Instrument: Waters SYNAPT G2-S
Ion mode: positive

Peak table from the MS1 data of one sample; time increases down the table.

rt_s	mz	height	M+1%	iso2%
1341	352.242	2.8e2	-	-
1341	1054.361	3.7e2	68	-
1341	468.394	3.0e2	-	-
1341	504.305	2.7e2	-	-
1342	262.984	3.9e2	-	-
1342	716.551	3.5e2	-	-
1342	320.243	2.9e2	75	-
1342	617.342	4.2e2	-	-
1342	806.543	3.4e2	66	-
1342	488.354	2.9e2	-	-
1343	343.229	3.0e2	-	-
1343	431.312	3.8e2	-	-
1343	654.410	3.7e2	-	-
1343	282.281	3.1e2	-	-
1343	327.376	3.0e2	-	-
1343	413.268	4.4e2	-	-
1343	386.749	3.4e2	-	-
1343	618.340	3.2e2	50	-
1343	337.360	3.9e2	-	-
1343	304.303	3.9e2	-	-
1344	558.324	3.1e2	-	-
1344	482.407	2.7e2	-	-
1344	279.096	3.1e2	-	-
1344	346.316	2.6e2	-	-
1344	325.214	3.3e2	-	-
1344	1052.335	2.7e2	-	-
1345	716.561	3.6e2	-	-
1345	369.246	2.7e2	-	-
1345	477.266	2.7e2	-	-
1345	828.567	2.6e2	-	-
1345	932.180	4.4e2	-	-
1345	866.199	3.1e2	-	-
1345	1068.309	2.8e2	-	-
1345	180.979	2.8e2	-	-
1345	727.426	2.8e2	-	-
1345	351.907	3.8e2	-	-
1345	149.025	3.3e2	-	-
1345	605.404	3.2e2	-	-
1345	614.490	2.8e2	-	-
1345	292.141	2.5e2	-	-
